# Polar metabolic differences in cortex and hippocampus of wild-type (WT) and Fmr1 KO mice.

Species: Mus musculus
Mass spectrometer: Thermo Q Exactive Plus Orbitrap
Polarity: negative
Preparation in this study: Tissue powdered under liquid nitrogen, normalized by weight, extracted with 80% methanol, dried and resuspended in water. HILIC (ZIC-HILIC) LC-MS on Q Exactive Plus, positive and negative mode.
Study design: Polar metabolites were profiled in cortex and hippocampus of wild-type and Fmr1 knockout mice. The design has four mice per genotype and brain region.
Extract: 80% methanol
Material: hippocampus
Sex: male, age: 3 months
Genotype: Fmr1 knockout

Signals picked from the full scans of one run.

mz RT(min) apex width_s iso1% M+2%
166.053 0.13 8.4e5 12 - -
166.053 0.30 8.7e5 9 - -
93.033 0.33 1.4e6 16 - -
93.033 0.45 1.4e6 12 - -
83.024 0.55 1.1e6 13 4 -
89.023 0.55 9.0e5 13 - -
93.033 0.81 1.4e6 13 - -
106.040 1.03 4.3e6 22 - -
83.024 1.03 1.0e6 7 4 -
89.023 1.03 9.5e5 23 - -
83.024 1.20 9.8e5 6 - -
107.035 1.23 1.4e6 32 - -
166.053 1.23 9.0e5 44 - -
132.056 1.23 8.8e5 32 9 -
804.531 1.40 2.0e6 11 54 -
473.283 1.42 3.1e7 9 30 5
806.547 1.42 1.1e7 16 47 16
857.520 1.42 9.0e6 11 50 16
822.542 1.42 7.1e6 18 45 15
883.535 1.42 6.0e6 13 46 -
778.515 1.42 2.0e6 10 45 13
833.520 1.42 1.5e6 11 - -
832.515 1.42 1.4e6 10 - -
747.519 1.42 1.3e6 11 40 13
465.304 1.42 1.2e6 10 32 5
882.527 1.42 8.8e5 11 - -
416.761 1.42 1.4e7 11 51 -
415.753 1.42 9.9e5 10 51 -
422.230 1.42 8.4e5 11 11 -
834.530 1.44 3.0e7 11 52 18
885.551 1.44 2.4e7 17 50 16
786.530 1.44 4.8e6 11 45 -
760.514 1.44 4.6e6 14 48 12
810.530 1.44 3.6e6 11 52 26
392.761 1.44 2.9e6 10 51 -
888.625 1.44 2.2e6 34 50 -
404.761 1.44 2.0e6 10 48 -
789.549 1.44 1.7e6 37 - -
838.562 1.44 1.3e6 16 52 -
98.396 1.44 1.2e6 9 - -
379.753 1.45 2.9e6 11 42 -
421.226 1.47 3.9e6 12 - -
497.242 1.49 2.2e6 13 64 -
482.254 1.50 1.0e7 14 54 -
468.239 1.50 3.0e6 11 49 -
481.749 1.50 1.3e6 9 - -
481.246 1.50 1.2e6 11 - -
477.226 1.50 8.7e5 11 - -
339.200 1.51 9.8e6 19 21 -
734.914 1.51 3.7e6 10 77 -
393.769 1.51 2.4e6 24 49 -
770.924 1.51 2.4e6 11 78 -
374.245 1.52 1.0e7 13 22 3
325.184 1.54 1.8e7 18 18 4
771.932 1.54 8.4e6 40 82 -
938.485 1.54 4.5e6 11 99 -
788.546 1.54 3.9e6 38 - -
293.179 1.54 2.5e6 19 - -
313.164 1.54 8.6e5 18 - -
311.169 1.54 1.9e7 18 - -
106.040 1.56 5.7e6 6 - -
101.998 1.56 2.7e6 21 - -
83.024 1.56 1.4e6 4 - -
283.264 1.59 1.2e8 21 20 2
281.249 1.59 4.1e6 20 - -
304.236 1.59 2.0e6 17 15 -
890.639 1.59 1.2e6 35 - -
297.153 1.59 8.1e6 18 19 5
269.249 1.59 2.6e6 20 23 -
255.244 1.59 1.2e6 18 - -
555.273 1.59 8.8e5 25 33 11
265.148 1.61 1.1e7 16 13 4
101.944 1.61 8.1e6 10 - -
312.172 1.61 3.4e6 20 - -
878.604 1.61 2.1e6 37 51 32
930.487 1.61 1.3e6 17 106 -
297.243 1.61 1.3e6 16 - -
850.574 1.61 9.3e5 37 45 -
256.236 1.61 3.5e7 18 - -
303.233 1.61 9.7e6 17 - -
611.651 1.61 3.4e6 10 56 -
255.247 1.61 1.3e6 20 - -
917.480 1.63 1.5e8 20 90 -
916.473 1.63 1.9e7 13 105 -
102.000 1.63 7.4e6 17 - -
903.464 1.63 2.1e6 14 108 -
101.942 1.63 2.1e6 10 - -
337.133 1.63 1.3e6 16 - -
253.217 1.63 9.6e5 17 25 31
862.610 1.63 8.9e5 34 - -
255.233 1.66 2.1e8 18 - -
736.356 1.66 1.9e6 13 108 -
327.233 1.66 1.1e6 18 - -
102.054 1.66 9.2e5 10 - -
206.162 1.66 8.9e5 28 - -
282.252 1.66 8.8e5 18 - -
283.248 1.66 8.7e5 21 - -
600.324 1.66 2.1e6 29 - -
611.317 1.68 2.9e6 16 - -
257.239 1.68 2.9e6 17 - -
269.212 1.68 1.6e6 13 16 -
299.259 1.68 1.0e6 16 - -
241.217 1.68 2.9e6 17 20 -
568.268 1.68 2.2e6 24 - -
227.201 1.70 8.5e6 15 16 1
599.321 1.70 6.6e6 30 - -
205.159 1.70 5.8e6 30 - -
619.289 1.70 3.8e6 24 38 -
213.185 1.70 2.1e6 14 15 -
248.080 1.70 2.1e6 13 28 -
925.475 1.70 9.6e5 11 82 -
522.284 1.70 9.0e5 21 - -
524.299 1.71 1.4e6 29 - -
597.305 1.71 1.4e6 24 27 -
271.228 1.71 1.3e6 16 20 -
199.170 1.73 4.1e7 13 13 -
185.154 1.75 4.9e6 10 12 -
269.139 1.75 1.8e6 11 18 -
211.133 1.77 2.5e6 14 14 -
722.015 1.77 2.2e6 16 - -
351.218 1.77 2.1e6 11 20 -
571.289 1.77 1.8e6 24 - -
171.138 1.80 8.8e6 13 13 -
209.154 1.80 2.3e6 10 16 -
333.207 1.80 9.8e5 12 24 -
731.696 1.82 3.6e6 21 116 -
253.145 1.82 2.4e6 10 18 -
212.074 1.82 8.3e5 23 - -
157.122 1.84 1.8e8 10 10 -
722.353 1.84 2.0e7 18 107 -
721.681 1.84 1.8e6 18 - -
556.326 1.84 1.1e6 19 - -
80.300 1.84 1.1e6 11 - -
80.263 1.84 9.9e5 11 - -
249.113 1.85 3.6e6 8 14 -
906.636 1.87 8.6e5 33 - -
406.148 1.89 1.9e6 10 18 8
221.081 1.90 9.9e5 9 - -
143.107 1.92 9.9e6 11 10 -
201.112 1.92 9.5e5 8 - -
785.948 1.92 8.5e5 40 88 -
353.233 1.92 1.3e6 10 25 -
101.944 1.94 3.6e6 8 - -
102.000 1.94 3.3e6 6 - -
163.075 1.96 8.2e6 10 13 -
106.040 1.96 4.6e6 6 - -
107.035 1.96 1.5e6 4 - -
83.024 1.96 1.0e6 6 - -
242.176 1.97 1.0e7 7 14 1
514.284 1.97 1.1e6 9 28 -
344.035 1.97 8.5e5 10 - -
635.542 1.99 9.0e5 7 - -
254.698 1.99 2.9e6 11 26 -
632.549 1.99 9.3e5 6 - -
707.678 2.01 2.2e7 6 105 -
78.780 2.01 2.2e6 8 - -
631.796 2.01 1.9e6 5 101 -
833.387 2.01 1.7e6 7 105 -
717.021 2.01 1.7e6 8 104 -
78.669 2.01 1.2e6 4 - -
183.004 2.01 8.4e5 11 - -
625.039 2.01 8.5e6 5 38 -
624.788 2.01 6.9e6 5 92 -
632.047 2.01 2.5e6 5 6 -
699.005 2.01 2.4e6 4 109 -
624.535 2.01 8.7e5 4 - -
708.349 2.03 1.7e8 7 106 -
614.286 2.03 1.8e7 5 80 -
78.744 2.03 9.2e6 7 12 -
78.707 2.03 8.8e6 7 - -
78.781 2.03 6.0e6 6 - -
819.385 2.03 5.5e6 6 102 -
129.091 2.03 4.9e6 7 9 -
603.280 2.03 3.0e6 4 - -
603.531 2.03 2.8e6 4 - -
78.743 2.03 2.7e6 8 11 -
78.818 2.03 2.6e6 7 - -
78.706 2.03 2.6e6 8 - -
614.033 2.03 2.0e6 5 - -
171.102 2.03 1.7e6 11 - -
613.782 2.03 1.6e6 4 - -
177.055 2.03 1.0e6 7 - -
804.708 2.03 9.8e5 6 - -
290.088 2.03 9.7e5 10 - -
604.035 2.04 2.7e7 5 39 -
614.537 2.04 2.1e7 5 38 -
285.126 2.04 5.3e6 6 19 -
549.447 2.04 1.5e6 5 - -
549.848 2.04 1.2e6 5 - -
603.784 2.06 2.3e7 5 85 -
717.692 2.06 2.2e7 9 113 -
805.381 2.06 8.3e6 7 130 -
115.075 2.06 4.0e6 10 6 -
621.294 2.06 3.3e6 6 87 -
165.055 2.06 2.6e6 9 16 -
713.681 2.06 1.5e6 7 88 -
549.647 2.06 1.4e6 5 - -
79.782 2.06 1.3e6 7 - -
814.725 2.06 1.2e6 7 135 -
185.027 2.06 1.2e6 16 - -
